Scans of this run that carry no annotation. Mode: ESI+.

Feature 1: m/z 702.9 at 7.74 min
91.9=0.185 / 139.0=0.152 / 147.0=0.207 / 152.4=0.170 / 159.0=0.389 / 176.6=0.178 / 200.6=0.159 / 227.0=1.000 / 305.2=0.163 / 363.6=0.167 / 369.9=0.156 / 371.2=0.159 / 406.8=0.193 / 428.3=0.167 / 475.6=0.189 / 478.9=0.156 / 525.3=0.182 / 658.5=0.156 / 672.4=0.196 / 690.4=0.163 / 700.5=0.182 / 700.6=0.278

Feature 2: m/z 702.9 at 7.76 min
53.9=0.268 / 159.0=0.866 / 187.3=0.293 / 203.1=0.268 / 227.0=1.000 / 228.0=0.255 / 235.1=0.274 / 305.2=0.382 / 330.6=0.439 / 331.4=0.350 / 340.4=0.318 / 357.1=0.268 / 363.1=0.401 / 443.4=0.280 / 447.3=0.261 / 536.8=0.268 / 559.5=0.255 / 568.5=0.280 / 613.5=0.274 / 633.4=0.255 / 665.9=0.280 / 700.5=0.274

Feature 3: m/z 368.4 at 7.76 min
51.6=0.271 / 67.7=0.207 / 72.3=0.170 / 111.9=0.271 / 123.1=0.170 / 159.0=0.218 / 183.8=0.192 / 186.0=0.197 / 218.6=0.213 / 246.9=0.149 / 261.1=0.266 / 271.8=0.176 / 275.1=0.170 / 301.8=0.080 / 307.2=0.160 / 324.3=0.186 / 325.3=0.080 / 368.4=1.000

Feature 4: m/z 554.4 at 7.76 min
124.7=0.181 / 160.1=0.185 / 165.0=0.226 / 165.1=0.165 / 228.1=0.202 / 255.1=0.189 / 308.1=0.156 / 309.1=0.165 / 338.9=0.148 / 345.2=0.169 / 359.2=0.148 / 371.2=0.144 / 371.2=0.144 / 430.4=0.156 / 493.4=0.152 / 502.6=0.243 / 511.3=0.222 / 514.3=0.148 / 517.3=0.177 / 551.7=0.210 / 554.2=0.222 / 554.4=1.000

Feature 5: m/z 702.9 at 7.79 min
91.0=0.185 / 128.9=0.193 / 144.9=0.202 / 148.2=0.206 / 159.0=0.623 / 169.0=0.172 / 213.0=0.180 / 227.0=1.000 / 271.0=0.197 / 275.1=0.176 / 279.1=0.232 / 419.3=0.215 / 474.3=0.232 / 529.3=0.193 / 592.8=0.193 / 638.1=0.271 / 670.9=0.193 / 679.4=0.185 / 700.0=0.240 / 700.5=0.189 / 702.5=0.193 / 702.8=0.189

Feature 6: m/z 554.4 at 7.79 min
138.9=0.545 / 149.1=0.415 / 227.0=0.493 / 230.0=0.351 / 248.2=0.623 / 251.1=0.519 / 277.2=0.519 / 345.9=0.338 / 353.2=0.455 / 359.8=0.415 / 364.3=0.441 / 384.2=0.455 / 483.3=0.428 / 488.5=0.403 / 539.6=0.636 / 546.9=0.428 / 551.3=1.000 / 551.6=0.428 / 552.4=0.403 / 554.4=0.987 / 554.5=0.415 / 554.7=0.455

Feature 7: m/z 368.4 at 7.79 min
119.4=0.210 / 174.1=0.202 / 277.2=0.206 / 368.4=1.000 / 368.5=0.097 / 368.6=0.067

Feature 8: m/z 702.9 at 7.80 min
121.2=0.183 / 136.9=0.176 / 139.5=0.169 / 157.1=0.217 / 159.0=1.000 / 175.1=0.180 / 196.2=0.169 / 227.0=0.873 / 235.1=0.176 / 271.2=0.165 / 292.2=0.180 / 298.2=0.180 / 384.8=0.165 / 545.4=0.183 / 598.8=0.172 / 602.7=0.206 / 637.5=0.210 / 641.5=0.165 / 673.0=0.169 / 674.8=0.183 / 699.7=0.288 / 700.0=0.221

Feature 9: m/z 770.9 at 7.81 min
64.0=0.202 / 91.0=0.237 / 97.4=0.268 / 108.1=0.283 / 119.0=0.227 / 123.0=0.217 / 137.1=0.227 / 151.5=0.187 / 158.9=0.273 / 159.0=0.202 / 181.1=0.237 / 187.3=0.217 / 227.0=1.000 / 229.0=0.187 / 295.9=0.212 / 314.0=0.303 / 362.9=0.222 / 431.3=0.202 / 534.4=0.258 / 601.3=0.207 / 637.3=0.212 / 768.5=0.222

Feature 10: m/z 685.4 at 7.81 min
159.0=0.234 / 172.2=0.223 / 199.4=0.310 / 208.9=0.239 / 209.1=0.266 / 226.9=0.402 / 239.1=0.250 / 247.2=0.250 / 261.1=0.277 / 300.9=0.293 / 303.1=0.402 / 352.9=0.234 / 403.3=0.234 / 421.9=0.239 / 458.3=0.255 / 483.3=0.223 / 533.3=0.223 / 621.3=0.228 / 683.4=0.332 / 683.6=0.359 / 685.4=1.000 / 685.6=0.408

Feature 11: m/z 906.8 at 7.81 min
47.9=0.198 / 55.0=0.214 / 128.0=0.203 / 159.0=0.396 / 227.0=1.000 / 227.0=0.406 / 227.9=0.219 / 271.8=0.208 / 294.9=0.193 / 301.1=0.333 / 311.3=0.203 / 343.2=0.208 / 357.2=0.229 / 362.9=0.375 / 427.2=0.182 / 430.9=0.385 / 498.9=0.193 / 550.8=0.193 / 583.5=0.203 / 687.8=0.198 / 738.1=0.188 / 865.5=0.193

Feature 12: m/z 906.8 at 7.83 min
81.1=0.301 / 135.0=0.295 / 138.0=0.442 / 156.6=0.244 / 159.0=0.699 / 186.1=0.346 / 227.0=1.000 / 243.1=0.269 / 289.2=0.237 / 306.9=0.301 / 313.2=0.359 / 362.9=0.506 / 379.2=0.327 / 383.1=0.263 / 430.9=0.365 / 458.4=0.276 / 475.3=0.256 / 558.8=0.282 / 601.5=0.250 / 624.8=0.244 / 635.4=0.250 / 640.4=0.269

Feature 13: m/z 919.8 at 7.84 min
134.1=0.500 / 159.0=0.967 / 218.9=0.489 / 226.9=1.000 / 243.8=0.544 / 257.0=0.467 / 268.8=0.511 / 292.1=0.567 / 295.2=0.533 / 320.9=0.522 / 321.9=0.611 / 337.9=0.478 / 363.8=0.478 / 377.2=0.622 / 446.9=0.478 / 497.3=0.500 / 556.9=0.544 / 566.0=0.556 / 566.0=0.711 / 678.0=0.622 / 790.0=0.533 / 791.0=0.544

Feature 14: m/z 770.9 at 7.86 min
50.2=0.301 / 67.1=0.245 / 70.5=0.276 / 123.0=0.233 / 135.0=0.258 / 159.0=1.000 / 181.0=0.239 / 184.4=0.264 / 227.0=0.945 / 228.0=0.319 / 253.1=0.239 / 288.2=0.251 / 312.8=0.356 / 322.0=0.258 / 328.6=0.301 / 362.9=0.356 / 374.9=0.251 / 427.3=0.245 / 429.3=0.276 / 603.4=0.258 / 707.5=0.288 / 768.4=0.239

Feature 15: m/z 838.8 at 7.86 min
95.7=0.255 / 112.8=0.364 / 159.0=0.527 / 159.0=0.297 / 161.0=0.303 / 185.0=0.333 / 226.9=0.933 / 228.0=0.327 / 295.9=0.321 / 319.2=0.303 / 362.9=1.000 / 363.0=0.382 / 450.8=0.249 / 458.8=0.267 / 467.8=0.279 / 489.3=0.255 / 490.8=0.285 / 624.7=0.267 / 642.8=0.260 / 746.7=0.260 / 749.6=0.303 / 753.6=0.279

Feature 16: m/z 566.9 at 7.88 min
91.0=0.147 / 91.9=0.120 / 98.0=0.126 / 137.1=0.174 / 149.1=0.117 / 159.0=0.437 / 189.1=0.138 / 198.1=0.129 / 227.0=1.000 / 228.0=0.096 / 229.0=0.105 / 235.1=0.099 / 253.1=0.108 / 295.1=0.102 / 321.2=0.180 / 361.2=0.102 / 361.2=0.108 / 390.9=0.114 / 431.4=0.120 / 488.3=0.138 / 532.3=0.183 / 564.4=0.168

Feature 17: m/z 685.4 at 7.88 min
57.4=0.143 / 92.7=0.189 / 115.5=0.147 / 117.1=0.143 / 144.9=0.158 / 230.9=0.158 / 237.1=0.147 / 261.2=0.158 / 275.2=0.200 / 291.2=0.200 / 297.3=0.162 / 336.2=0.155 / 509.3=0.162 / 586.8=0.158 / 615.4=0.181 / 624.6=0.158 / 638.8=0.193 / 682.1=0.174 / 683.4=0.155 / 683.5=0.174 / 683.6=0.223 / 685.4=1.000

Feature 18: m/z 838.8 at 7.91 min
98.6=0.133 / 125.8=0.157 / 142.9=0.109 / 150.1=0.124 / 159.0=0.328 / 173.1=0.112 / 227.0=1.000 / 242.9=0.109 / 246.1=0.136 / 269.0=0.121 / 362.9=0.382 / 377.2=0.109 / 402.4=0.118 / 415.2=0.127 / 415.3=0.118 / 435.2=0.130 / 494.0=0.118 / 520.4=0.130 / 566.9=0.112 / 592.7=0.115 / 710.7=0.139 / 809.6=0.142

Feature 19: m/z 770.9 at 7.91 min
72.9=0.117 / 91.0=0.222 / 113.7=0.178 / 159.0=0.251 / 226.9=1.000 / 228.0=0.199 / 257.1=0.149 / 263.1=0.135 / 286.2=0.135 / 348.0=0.132 / 357.3=0.143 / 362.9=0.114 / 492.8=0.114 / 565.4=0.146 / 603.4=0.111 / 610.4=0.170 / 659.3=0.114 / 659.3=0.123 / 701.4=0.137 / 750.7=0.120 / 752.5=0.111 / 770.7=0.129

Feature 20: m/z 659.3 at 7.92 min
93.7=0.026 / 104.4=0.030 / 135.0=0.026 / 155.0=0.024 / 177.1=0.025 / 284.8=0.024 / 327.1=0.040 / 333.3=0.025 / 364.6=0.025 / 385.2=0.025 / 388.7=0.026 / 389.5=0.025 / 391.1=0.028 / 391.2=0.088 / 439.2=0.026 / 571.4=0.027 / 592.9=0.025 / 625.4=0.026 / 648.1=0.024 / 659.3=1.000 / 659.5=0.027 / 659.5=0.026

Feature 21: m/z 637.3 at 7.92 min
105.1=0.091 / 141.1=0.094 / 147.1=0.460 / 159.0=0.191 / 163.0=0.170 / 189.2=0.140 / 227.0=0.120 / 239.0=0.159 / 337.0=0.988 / 338.0=0.140 / 393.1=0.561 / 393.1=0.127 / 394.1=0.272 / 413.1=0.092 / 469.1=0.196 / 525.2=0.608 / 526.2=0.275 / 581.2=1.000 / 582.2=0.354 / 583.3=0.153 / 637.3=0.170 / 637.4=0.128

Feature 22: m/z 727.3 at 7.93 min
163.6=0.068 / 228.0=0.065 / 291.9=0.065 / 320.3=0.063 / 388.8=0.063 / 391.2=0.063 / 414.2=0.076 / 470.8=0.063 / 605.0=0.065 / 658.0=0.063 / 659.3=1.000 / 659.4=0.123 / 659.9=0.073 / 660.3=0.503 / 660.4=0.134 / 661.3=0.106 / 677.3=0.079 / 685.4=0.134 / 686.4=0.079 / 687.4=0.061 / 689.5=0.063 / 727.5=0.095

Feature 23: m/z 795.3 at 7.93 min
68.4=0.079 / 159.0=0.068 / 227.0=0.075 / 230.9=0.074 / 362.9=0.072 / 387.9=0.070 / 388.8=0.092 / 433.3=0.081 / 438.8=0.111 / 530.4=0.084 / 550.8=0.077 / 570.0=0.077 / 652.6=0.097 / 659.3=1.000 / 660.3=0.417 / 661.3=0.260 / 727.3=0.106 / 739.6=0.070 / 753.5=0.074 / 775.7=0.118 / 795.5=0.074 / 795.6=0.075

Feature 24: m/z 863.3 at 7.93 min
106.8=0.214 / 115.5=0.267 / 159.0=1.000 / 182.9=0.219 / 223.1=0.235 / 226.5=0.294 / 227.0=0.775 / 263.1=0.305 / 321.9=0.300 / 355.2=0.230 / 371.3=0.235 / 406.9=0.235 / 517.2=0.257 / 597.7=0.214 / 624.8=0.235 / 629.8=0.246 / 652.9=0.219 / 659.3=0.792 / 660.3=0.305 / 727.3=0.369 / 729.7=0.219 / 861.5=0.267

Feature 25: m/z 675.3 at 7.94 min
129.0=0.253 / 147.1=0.328 / 181.0=0.460 / 189.1=0.259 / 200.4=0.305 / 273.3=0.310 / 295.1=0.281 / 337.0=1.000 / 354.4=0.247 / 361.2=0.247 / 407.2=0.299 / 407.9=0.345 / 470.1=0.247 / 470.8=0.281 / 506.9=0.270 / 525.2=0.339 / 581.2=0.816 / 582.3=0.310 / 637.3=0.523 / 654.1=0.287 / 656.8=0.345 / 672.0=0.305

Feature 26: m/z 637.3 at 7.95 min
47.4=0.171 / 74.9=0.155 / 91.1=0.155 / 122.2=0.139 / 147.1=0.392 / 151.0=0.141 / 159.0=0.509 / 160.0=0.155 / 196.1=0.171 / 226.9=0.325 / 227.0=0.171 / 337.0=0.829 / 338.0=0.323 / 393.1=0.592 / 525.2=0.547 / 526.2=0.176 / 550.0=0.179 / 575.0=0.144 / 581.2=1.000 / 582.2=0.333 / 590.4=0.144 / 634.9=0.147

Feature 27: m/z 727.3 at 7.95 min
109.1=0.129 / 109.1=0.129 / 159.0=0.234 / 226.9=0.156 / 249.2=0.138 / 259.2=0.138 / 298.9=0.129 / 333.3=0.132 / 343.2=0.138 / 426.4=0.129 / 429.3=0.132 / 526.4=0.147 / 564.8=0.147 / 601.4=0.138 / 659.3=1.000 / 660.3=0.309 / 661.3=0.318 / 685.4=0.429 / 686.4=0.180 / 723.5=0.129 / 725.0=0.186 / 727.6=0.144

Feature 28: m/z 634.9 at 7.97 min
95.1=0.105 / 158.7=0.102 / 159.0=0.380 / 159.1=0.102 / 175.0=0.115 / 214.5=0.117 / 227.0=1.000 / 255.1=0.102 / 294.9=0.133 / 305.2=0.117 / 337.0=0.166 / 361.3=0.120 / 393.1=0.311 / 489.4=0.102 / 525.2=0.128 / 525.2=0.102 / 578.8=0.110 / 581.2=0.110 / 614.7=0.112 / 631.0=0.102 / 633.3=0.148 / 634.9=0.102

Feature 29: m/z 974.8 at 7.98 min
87.9=0.225 / 159.0=0.236 / 159.0=0.203 / 179.7=0.313 / 226.9=1.000 / 228.0=0.247 / 252.9=0.247 / 298.9=0.192 / 319.2=0.209 / 361.2=0.198 / 362.9=0.231 / 424.9=0.280 / 430.9=0.841 / 478.9=0.253 / 486.4=0.247 / 520.8=0.220 / 587.9=0.275 / 683.6=0.280 / 719.9=0.236 / 751.6=0.236 / 795.1=0.286 / 829.0=0.214

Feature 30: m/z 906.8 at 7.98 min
134.9=0.193 / 137.1=0.197 / 159.0=0.257 / 173.1=0.206 / 226.9=1.000 / 227.0=0.252 / 245.1=0.211 / 272.1=0.211 / 273.1=0.188 / 294.9=0.202 / 362.9=0.381 / 369.1=0.220 / 430.9=0.330 / 560.3=0.197 / 615.8=0.220 / 619.3=0.193 / 685.4=0.312 / 702.2=0.298 / 839.5=0.216 / 885.5=0.211 / 903.5=0.188 / 906.8=0.261

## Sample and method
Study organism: Actinomyces
Acquired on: maXis
Data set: ICBG Stuffs Upload
